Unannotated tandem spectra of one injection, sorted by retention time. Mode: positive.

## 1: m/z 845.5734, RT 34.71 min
120.9656(7);
163.1119(6);
184.0720(26);
217.1576(16);
219.1731(100);
260.1640(5);
293.9577(4);
346.1732(10);
505.2293(5);
506.2350(7);
507.2322(10)

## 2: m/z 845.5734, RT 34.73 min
217.0741(12);
219.0811(32);
346.1186(18);
506.2986(7);
507.2442(8);
509.3480(4);
564.3159(100);
576.3024(11);
632.2753(62);
660.6347(11);
688.3945(9);
782.5425(8);
827.5211(9)

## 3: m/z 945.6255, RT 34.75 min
219.2338(42);
362.2858(18);
468.2654(15);
496.5461(19);
498.3378(21);
552.5372(86);
592.3207(69);
686.4916(23);
705.1536(22);
714.5996(20);
724.5768(18);
770.5969(100);
771.6267(15);
787.6432(21);
789.8370(17);
805.4152(17);
843.4929(15);
885.4927(21);
887.8445(17);
900.7417(69);
909.7988(36);
927.6362(45)

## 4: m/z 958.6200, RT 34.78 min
365.3429(45);
367.4415(72);
425.5046(30);
479.0008(28);
605.3820(34);
623.7388(56);
630.4467(54);
698.6392(55);
783.4290(37);
796.5516(29);
800.5576(34);
813.6055(28);
871.8375(100);
884.5024(39);
896.6932(64);
901.2711(70);
914.1307(39);
915.5256(77);
917.4038(35);
922.8058(61);
923.5157(29);
940.9192(71)

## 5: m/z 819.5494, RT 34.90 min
220.1555(4);
337.3105(19);
338.2680(18);
339.3363(21);
340.3063(20);
433.2125(30);
459.3154(24);
463.2709(8);
481.3164(55);
483.4336(5);
506.3835(4);
507.3211(10);
575.5597(5);
602.6389(4);
633.5997(12);
634.6189(100);
759.5457(5);
761.7925(7);
774.6550(5);
800.6644(6);
801.6396(37);
802.5626(4)

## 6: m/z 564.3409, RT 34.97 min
219.1732(100);
260.1631(30);
346.1747(38)

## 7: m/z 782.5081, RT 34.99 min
184.0724(38);
219.1733(100);
260.1633(50);
303.1689(24);
346.1747(32)

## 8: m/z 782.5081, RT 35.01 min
183.9788(5);
219.0365(5);
260.0877(41);
303.0898(10);
346.1269(43);
563.7493(5);
564.3601(100)

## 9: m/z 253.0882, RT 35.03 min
59.0349(39);
123.0428(7);
127.1106(4);
135.0733(5);
146.9962(5);
165.1161(9);
168.9466(8);
175.0352(4);
193.0062(13);
194.9817(77);
197.1176(17);
207.1927(6);
211.0807(100);
217.1766(27);
235.1174(98);
235.8238(5)

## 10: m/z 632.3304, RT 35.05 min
163.1320(10);
165.0713(5);
184.0263(12);
349.1245(4);
438.9531(6);
447.3600(7);
520.0475(5);
532.5419(6);
533.4938(9);
551.3453(7);
569.5295(10);
571.4130(5);
572.5032(7);
574.4731(6);
575.7954(4);
576.4094(11);
587.5706(5);
596.9582(5);
597.5850(5);
613.8168(19);
614.5462(100);
615.4589(14)

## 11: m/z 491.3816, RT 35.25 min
139.0753(5);
166.8757(5);
291.2534(5);
372.1476(4);
403.1221(7);
407.4132(5);
410.0432(7);
417.3020(9);
423.2990(5);
431.2743(5);
432.3311(5);
433.4466(5);
435.0811(9);
446.3659(100);
449.3310(5);
455.3258(15);
472.5536(8);
473.3188(29)

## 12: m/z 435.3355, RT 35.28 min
95.0853(4);
98.9838(100);
109.1004(8);
123.0791(4);
149.0223(19);
150.0260(12);
151.0268(4);
155.0089(4);
208.9528(5);
210.9486(16);
212.9460(5)

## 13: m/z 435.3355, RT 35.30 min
85.1165(54);
86.0986(29);
99.0267(19);
127.0578(81);
128.0724(54);
141.0326(84);
142.0300(56);
143.0524(27);
275.0984(41);
276.0983(59);
277.1624(75);
289.1976(41);
290.1108(76);
291.1061(100);
294.1165(23);
295.1368(31);
308.1920(23);
309.1979(32);
320.9429(17);
322.9063(44);
324.8801(13);
417.4009(64)

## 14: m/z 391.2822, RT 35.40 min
71.1029(11);
113.0683(29);
148.9258(91);
166.9357(19);
261.0955(18);
279.1086(100);
373.3295(7)

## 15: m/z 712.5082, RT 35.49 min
245.2576(20);
263.2783(27);
264.2658(20);
301.1669(24);
355.2380(27);
376.4155(25);
393.2504(53);
413.4819(33);
450.3351(37);
558.5721(26);
576.6227(56);
588.5104(25);
592.1595(22);
611.3389(20);
614.4412(73);
625.4095(30);
649.6257(21);
652.6744(41);
667.5087(45);
694.4879(100);
695.3114(22);
696.0956(21)

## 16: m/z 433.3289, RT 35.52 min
85.1180(32);
99.0938(15);
127.0660(63);
141.0706(71);
148.9667(10);
275.1485(80);
289.1122(100);
293.1563(22);
307.1530(23)

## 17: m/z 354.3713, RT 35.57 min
103.0965(100);
175.1274(69);
336.3999(9);
337.2742(31)

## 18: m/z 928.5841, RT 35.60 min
286.9888(100);
287.9921(16)

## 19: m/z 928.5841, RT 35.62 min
286.9636(38);
287.9547(6);
623.5603(100);
664.5258(4);
883.7144(4);
928.5873(14)

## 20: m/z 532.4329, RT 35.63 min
100.1117(100);
375.1697(26);
431.2318(21);
487.2961(7)

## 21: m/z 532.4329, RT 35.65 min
431.2158(24);
433.3210(72);
433.9527(5);
469.4727(5);
472.5036(8);
487.3051(100);
514.3858(25);
515.3444(18)

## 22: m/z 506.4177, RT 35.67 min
155.1281(13);
251.0824(5);
409.2705(4);
419.2682(6);
443.2726(9);
448.3161(4);
460.6931(17);
461.3751(100);
462.2984(6);
488.4681(34);
489.4251(11)

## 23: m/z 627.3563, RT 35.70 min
194.9829(34);
269.3132(10);
339.3583(5);
341.2796(100);
379.3473(6);
442.3900(5);
479.3916(4);
497.3666(5);
546.5910(6);
551.3784(6);
553.4224(5);
564.6096(11);
569.4018(9);
581.8200(4);
609.4830(23);
610.3675(5)

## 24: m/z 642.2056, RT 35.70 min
223.0622(12);
237.0780(38);
281.0502(16);
285.0083(30);
299.0591(14);
341.0179(7);
355.0677(100);
359.0275(16);
429.0821(4)

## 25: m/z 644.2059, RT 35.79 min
223.1213(7);
355.0892(15);
356.0666(11);
357.0621(25);
371.1274(20);
372.1711(12);
373.1166(26);
445.2669(6);
446.3057(5);
447.1410(18);
579.2570(6);
595.0904(100);
609.2296(14)

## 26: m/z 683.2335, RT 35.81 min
325.3369(19);
498.4440(25);
503.5429(17);
511.3764(20);
553.3265(19);
559.5770(38);
597.9229(18);
605.6448(20);
609.7150(18);
619.6229(21);
623.5316(41);
624.5740(77);
625.6226(32);
626.8188(26);
629.0552(20);
637.4922(100);
638.4054(78);
646.7252(19);
647.3654(23);
664.5500(52);
665.5706(100);
666.5090(18)

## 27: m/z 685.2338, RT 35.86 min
341.0104(6);
342.0728(12);
355.0841(17);
356.1277(16);
429.0629(49);
430.0967(100);
587.5386(8);
625.2026(5);
629.2634(13);
667.4853(17);
668.4510(5)

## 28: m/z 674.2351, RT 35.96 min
184.0826(6);
223.0350(6);
225.0864(10);
355.1256(13);
356.1491(13);
357.0618(55);
358.0544(27);
359.0708(29);
371.1370(10);
373.0954(27);
374.0998(20);
375.1359(29);
447.2055(21);
448.1277(8);
449.1833(23);
581.2594(8);
596.3137(21);
597.1611(100);
611.2267(25);
655.6384(10);
656.5428(14);
657.6014(13)

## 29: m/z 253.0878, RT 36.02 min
98.9949(5);
111.0994(5);
137.1252(5);
151.1094(4);
168.9703(5);
175.0424(5);
177.0674(6);
179.1099(5);
193.1272(14);
195.0031(74);
197.1133(9);
207.1583(12);
210.9815(94);
217.1373(17);
235.1023(100)

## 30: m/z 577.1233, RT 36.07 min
181.0648(9);
221.0883(62);
239.1981(8);
265.2791(28);
281.0356(15);
297.2626(10);
313.1775(11);
320.3094(10);
321.2371(12);
355.2584(41);
415.0438(22);
447.3982(13);
488.9861(12);
496.4440(12);
503.4600(18);
517.3011(23);
519.4388(25);
532.4911(18);
541.5118(17);
558.5331(44);
559.6306(100);
560.5391(42)

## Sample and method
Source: Mus musculus
Instrument: LTQ Orbitrap Velos Pro
Sample: treatment: mock inoculation (PBS); material: lung; method: lipidomics LC-MS/MS positive mode, LTQ Orbitrap Velos Pro; time: 7 days
Title: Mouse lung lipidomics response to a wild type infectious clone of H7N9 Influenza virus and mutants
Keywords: omics, lipidomics, H7N9
